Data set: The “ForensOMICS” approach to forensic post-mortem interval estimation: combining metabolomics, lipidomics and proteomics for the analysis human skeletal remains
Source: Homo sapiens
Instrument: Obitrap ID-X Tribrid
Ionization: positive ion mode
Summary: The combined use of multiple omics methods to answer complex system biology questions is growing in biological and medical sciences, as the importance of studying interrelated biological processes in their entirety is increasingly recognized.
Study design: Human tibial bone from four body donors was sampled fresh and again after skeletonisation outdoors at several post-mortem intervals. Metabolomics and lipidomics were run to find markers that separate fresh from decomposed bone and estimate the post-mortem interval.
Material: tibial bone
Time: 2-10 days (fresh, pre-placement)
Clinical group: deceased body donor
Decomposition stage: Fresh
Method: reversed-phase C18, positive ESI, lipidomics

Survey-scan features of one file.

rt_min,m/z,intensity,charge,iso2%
6.40,811.6071,6.7e5,1,-
6.40,910.1266,6.6e5,-,-
6.40,955.6846,6.4e5,-,-
6.40,621.3947,6.0e5,-,-
6.40,884.7177,5.8e5,1,-
6.40,716.5172,5.6e5,-,-
6.40,665.9231,5.5e5,-,-
6.41,976.7462,1.9e6,1,-
6.41,778.6211,1.8e6,1,-
6.41,790.5901,1.6e6,1,-
6.41,635.5265,1.5e6,1,-
6.41,793.5464,1.3e6,1,-
6.41,609.5104,1.1e6,-,-
6.41,617.5153,9.5e5,-,-
6.41,709.4470,9.3e5,2,-
6.41,722.5505,8.3e5,-,-
6.41,700.5601,7.8e5,-,-
6.41,859.1064,7.7e5,-,-
6.41,940.6965,7.1e5,-,-
6.41,1082.8062,7.0e5,-,-
6.41,570.4226,6.8e5,-,-
6.41,828.6570,6.6e5,-,-
6.41,775.9892,6.0e5,-,-
6.41,666.4677,5.9e5,-,-
6.41,552.3538,5.9e5,-,-
6.41,627.4381,5.9e5,-,-
6.42,844.5891,9.3e5,-,-
6.45,637.1164,6.6e5,-,-
6.46,652.5529,1.8e6,1,-
6.46,981.7017,9.1e5,-,-
6.46,666.1332,6.9e5,-,-
6.46,646.9721,6.6e5,-,-
6.48,657.5082,1.3e6,-,-
6.49,782.5713,3.1e6,1,-
6.49,681.5874,2.0e6,-,-
6.51,763.6097,7.0e5,-,-
6.51,764.6106,6.2e5,-,-
6.55,638.9748,1.2e6,-,-
6.55,789.6234,1.1e6,1,-
6.55,768.6367,9.2e5,-,-
6.55,800.6544,7.1e5,-,-
6.55,824.6982,6.0e5,-,-
6.55,724.5075,5.8e5,-,-
6.55,959.7226,5.8e5,-,-
6.57,537.6782,7.5e5,-,-
6.57,1028.7794,5.8e5,-,-
6.59,1004.7770,1.8e6,-,-
6.59,838.6778,1.6e6,-,-
6.59,972.7723,1.3e6,-,-
6.59,655.5723,1.2e6,-,-
6.59,910.1267,7.6e5,-,-
6.59,785.6345,7.1e5,-,-
6.59,775.4867,6.0e5,2,-
6.59,731.5997,5.9e5,-,-
6.66,779.6243,8.3e5,-,-
6.66,984.8059,7.9e5,-,-
6.67,636.4481,1.1e6,-,-
6.67,780.5535,9.9e5,1,-
6.67,651.7920,6.5e5,-,-
6.68,960.7513,2.8e6,-,-
6.68,989.7858,1.5e6,-,-
6.68,956.7762,1.4e6,1,-
6.68,796.6679,1.2e6,-,-
6.68,839.6813,9.2e5,-,-
6.68,635.5265,7.1e5,-,-
6.68,1022.8255,6.9e5,-,-
6.68,629.4711,6.3e5,-,-
6.68,646.9726,6.2e5,-,-
6.68,656.5333,5.8e5,-,-
6.70,566.4797,1.0e6,1,-
6.71,986.7662,1.7e6,-,-
6.71,612.7629,8.1e5,-,-
6.71,797.6719,7.6e5,-,-
6.71,666.1334,7.3e5,-,-
6.71,999.7922,7.3e5,-,-
6.71,1010.8226,6.5e5,-,-
6.71,753.9752,6.1e5,-,-
6.71,797.5002,5.5e5,-,-
6.72,804.6380,8.7e5,1,-
6.73,832.6686,1.9e6,1,-
6.73,959.7338,8.9e5,-,-
6.73,554.3948,6.8e5,-,-
6.73,868.6879,6.5e5,-,-
6.76,563.7390,8.8e5,-,-
6.78,784.5863,2.4e6,1,26
6.78,492.4794,1.8e6,1,-
6.78,717.5925,1.0e6,-,-
6.79,510.4896,1.9e6,1,-
6.79,794.6524,1.4e6,1,-
6.79,822.6844,1.1e6,-,-
6.79,665.7988,6.5e5,-,-
6.79,937.6756,6.1e5,-,-
6.79,863.6797,6.0e5,-,-
6.79,859.1052,6.0e5,-,-
6.80,727.5748,1.2e6,-,-
6.80,959.7206,6.0e5,-,-
6.81,940.7801,1.0e6,1,-
6.81,945.7444,8.7e5,-,-
6.81,971.7583,1.5e6,-,-
6.81,803.6023,1.4e6,-,-
6.82,652.4512,1.0e6,-,-
6.82,700.5668,8.7e5,-,-
6.82,583.7461,6.6e5,-,-
6.82,913.7530,6.1e5,-,-
6.83,994.8269,1.2e6,1,-
6.83,823.6877,6.7e5,-,-
6.83,866.6017,6.0e5,-,-
6.84,799.6504,2.0e6,-,-
6.84,631.4978,1.6e6,1,-
6.84,878.7096,1.0e6,1,-
6.84,554.0611,9.9e5,-,-
6.84,804.6053,9.7e5,-,-
6.84,888.6943,9.4e5,-,-
6.84,586.4404,9.1e5,-,-
6.85,534.0542,1.5e6,-,-
6.85,932.7207,1.2e6,-,-
6.85,628.4649,7.1e5,-,-
6.85,536.4051,6.2e5,-,-
6.85,508.3276,6.1e5,-,-
6.85,627.4386,5.6e5,-,-
6.86,513.8905,1.2e6,-,-
6.88,505.3917,2.8e6,-,-
6.88,518.4950,2.1e6,1,-
6.88,829.6181,1.3e6,-,-
6.88,519.3787,1.2e6,3,-
6.88,558.4184,9.9e5,-,-
6.88,933.7226,7.4e5,-,-
6.89,536.5056,3.0e6,1,-
6.89,616.4601,2.7e6,-,-
6.89,533.7197,1.8e6,-,-
6.89,720.5558,1.1e6,1,-
6.89,820.6684,7.5e5,1,-
6.89,656.5327,7.5e5,-,-
6.89,408.3702,7.1e5,-,-
6.89,680.8087,6.9e5,-,-
6.89,698.5587,6.5e5,1,-
6.89,792.6366,6.1e5,-,-
6.89,364.3437,6.1e5,-,-
6.89,641.7793,5.8e5,-,-
6.91,558.4873,5.8e5,-,-
6.92,830.6213,6.5e5,-,-
6.93,524.7105,9.1e5,3,-
6.93,552.3537,6.2e5,-,-
6.95,536.1671,1.9e6,-,-
6.95,537.1676,1.3e6,1,-
6.95,509.7006,6.8e5,3,-
6.95,651.7922,5.6e5,-,-
6.96,549.9192,3.9e6,-,-
6.96,527.9061,2.6e6,-,-
6.96,788.6112,2.6e6,-,-
6.96,594.4470,2.4e6,2,-
6.96,1008.7418,2.0e6,-,-
6.96,787.6072,1.9e6,-,-
6.96,920.6894,1.8e6,-,-
6.96,944.7554,1.6e6,-,-
6.96,727.0275,1.6e6,-,-
6.96,880.6170,1.5e6,-,-
6.96,987.7691,1.4e6,-,-
6.96,753.4740,1.3e6,2,-
6.96,958.7362,1.3e6,-,-
6.96,865.5983,1.3e6,-,-
6.96,584.4748,1.3e6,-,-
6.96,684.5642,1.2e6,1,-
6.96,747.5706,1.1e6,-,-
6.96,524.3761,1.1e6,-,-
6.96,628.5011,1.1e6,-,-
6.96,834.6149,1.1e6,-,-
6.96,1126.8323,9.3e5,-,-
6.96,672.4917,8.8e5,1,-
6.96,637.1169,8.7e5,-,-
6.96,910.1264,8.2e5,-,-
6.96,1082.8069,7.9e5,-,-
6.96,740.6189,7.9e5,-,-
6.96,766.5772,7.4e5,-,-
6.96,833.6393,7.4e5,-,-
6.96,841.6970,7.2e5,-,-
6.96,761.5498,6.7e5,-,-
6.96,946.6576,6.5e5,-,-
6.96,568.4799,6.4e5,-,-
6.96,709.5173,6.4e5,-,-
6.96,716.5547,6.3e5,-,-
6.96,664.4628,6.1e5,-,-
6.96,564.0735,6.1e5,-,-
6.96,482.3709,5.9e5,-,-
6.96,963.6915,5.8e5,-,-
6.98,539.0513,1.1e6,-,-
7.00,583.0775,1.1e6,-,-
7.00,506.3947,6.7e5,-,-
7.01,999.2916,5.6e5,1,-
7.02,836.6986,3.9e6,1,-
7.02,813.6229,1.3e6,-,-
7.03,754.6202,5.9e5,-,-
7.05,814.6277,6.9e5,-,-
7.06,519.0443,1.1e6,-,-
7.06,549.0639,1.0e6,-,-
7.10,442.3391,6.8e5,-,-
7.10,942.7455,6.6e5,-,-
7.11,834.6838,1.7e6,1,-
7.11,957.7018,9.6e5,-,-
7.12,952.7452,3.9e6,1,-
